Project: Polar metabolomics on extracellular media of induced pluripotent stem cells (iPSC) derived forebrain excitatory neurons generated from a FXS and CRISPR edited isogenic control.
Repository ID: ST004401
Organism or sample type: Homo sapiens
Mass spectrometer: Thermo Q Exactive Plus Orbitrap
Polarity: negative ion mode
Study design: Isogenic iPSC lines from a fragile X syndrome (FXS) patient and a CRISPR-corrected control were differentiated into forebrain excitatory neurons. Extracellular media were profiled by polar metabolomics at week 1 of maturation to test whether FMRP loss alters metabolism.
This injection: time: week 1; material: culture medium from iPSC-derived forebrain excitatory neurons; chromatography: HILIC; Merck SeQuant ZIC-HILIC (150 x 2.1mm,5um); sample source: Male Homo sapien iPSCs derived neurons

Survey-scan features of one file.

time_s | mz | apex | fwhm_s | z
143 | 124.014 | 4.9e4 | 9 | -
143 | 136.990 | 4.8e4 | 10 | -
143 | 95.979 | 4.6e4 | 10 | -
143 | 174.030 | 4.1e4 | 10 | -
143 | 176.065 | 4.0e4 | 9 | -
143 | 301.121 | 4.6e4 | 10 | -
144 | 243.087 | 7.0e4 | 9 | -
144 | 221.104 | 6.9e4 | 7 | -
144 | 121.003 | 6.0e4 | 9 | -
144 | 124.039 | 5.4e4 | 7 | -
144 | 229.108 | 5.4e4 | 9 | -
144 | 151.039 | 5.3e4 | 10 | -
144 | 83.032 | 4.5e4 | 10 | -
144 | 153.066 | 4.2e4 | 9 | -
144 | 312.172 | 4.1e4 | 24 | -
144 | 257.103 | 3.4e4 | 14 | -
144 | 241.072 | 3.4e4 | 17 | -
144 | 397.832 | 3.3e4 | 5 | -
146 | 185.027 | 1.4e5 | 7 | -
146 | 78.958 | 9.2e4 | 6 | -
146 | 165.091 | 7.2e4 | 20 | -
146 | 137.939 | 6.1e4 | 10 | -
146 | 76.987 | 4.9e4 | 7 | -
146 | 125.071 | 4.5e4 | 6 | -
146 | 99.522 | 3.2e4 | 6 | -
146 | 482.070 | 8.3e4 | 10 | -
147 | 498.013 | 2.4e5 | 7 | 1
147 | 171.102 | 1.2e5 | 24 | -
147 | 152.001 | 8.3e4 | 27 | -
147 | 79.956 | 7.1e4 | 20 | -
147 | 264.147 | 7.0e4 | 6 | -
147 | 228.160 | 6.9e4 | 7 | -
147 | 166.017 | 6.3e4 | 16 | -
147 | 130.929 | 5.4e4 | 19 | -
147 | 243.171 | 3.8e4 | 9 | -
147 | 350.028 | 8.7e4 | 9 | -
147 | 684.221 | 5.1e4 | 4 | -
148 | 273.125 | 2.5e5 | 5 | 1
148 | 186.113 | 2.2e5 | 7 | -
148 | 215.093 | 1.3e5 | 91 | -
148 | 458.145 | 1.0e5 | 11 | 1
148 | 102.055 | 7.4e4 | 27 | -
148 | 129.007 | 7.3e4 | 6 | -
148 | 127.075 | 5.2e4 | 10 | -
148 | 164.021 | 4.8e4 | 7 | -
148 | 139.006 | 4.6e4 | 9 | -
148 | 117.928 | 4.5e4 | 7 | -
148 | 466.114 | 4.5e4 | 6 | -
148 | 431.229 | 4.3e4 | 7 | -
148 | 360.239 | 3.7e4 | 6 | -
148 | 289.130 | 3.6e4 | 7 | -
148 | 269.104 | 3.3e4 | 11 | -
150 | 129.060 | 1.9e5 | 7 | -
150 | 236.093 | 1.3e5 | 6 | 1
150 | 202.108 | 1.2e5 | 6 | -
150 | 85.065 | 9.8e4 | 6 | -
150 | 154.086 | 9.1e4 | 29 | -
150 | 157.086 | 8.9e4 | 6 | -
150 | 215.959 | 7.3e4 | 7 | -
150 | 129.101 | 7.2e4 | 6 | -
150 | 155.070 | 5.4e4 | 7 | -
150 | 229.155 | 4.5e4 | 6 | -
150 | 199.081 | 4.4e4 | 6 | -
150 | 277.129 | 3.8e4 | 4 | -
150 | 315.181 | 3.6e4 | 7 | -
151 | 242.566 | 2.8e5 | 5 | 2
151 | 174.041 | 8.7e4 | 11 | -
151 | 137.054 | 7.8e4 | 37 | -
151 | 181.051 | 7.8e4 | 20 | -
151 | 96.044 | 7.4e4 | 17 | -
151 | 164.065 | 7.4e4 | 7 | -
151 | 199.098 | 7.2e4 | 11 | -
151 | 134.054 | 7.1e4 | 11 | -
151 | 261.134 | 6.4e4 | 6 | -
151 | 211.097 | 6.2e4 | 14 | -
151 | 141.030 | 6.0e4 | 24 | -
151 | 170.072 | 5.9e4 | 7 | -
151 | 233.104 | 5.1e4 | 4 | -
151 | 112.003 | 5.0e4 | 6 | -
151 | 205.109 | 4.5e4 | 6 | -
151 | 284.127 | 4.4e4 | 6 | -
151 | 283.131 | 4.3e4 | 4 | -
151 | 173.065 | 4.1e4 | 7 | -
151 | 305.127 | 4.0e4 | 10 | -
151 | 258.111 | 3.5e4 | 4 | -
151 | 267.111 | 3.4e4 | 4 | -
152 | 281.108 | 1.2e5 | 7 | -
153 | 128.071 | 6.3e4 | 22 | -
153 | 196.010 | 5.3e4 | 7 | -
153 | 460.062 | 6.6e4 | 65 | -
154 | 129.060 | 8.1e4 | 13 | -
154 | 100.984 | 6.4e4 | 53 | -
154 | 88.047 | 5.1e4 | 7 | -
154 | 182.056 | 4.8e4 | 16 | -
156 | 222.897 | 2.4e5 | 13 | -
156 | 224.894 | 2.3e5 | 11 | -
156 | 166.887 | 1.1e5 | 13 | -
156 | 207.088 | 9.6e4 | 19 | -
156 | 106.043 | 8.7e4 | 23 | -
156 | 176.065 | 6.8e4 | 16 | -
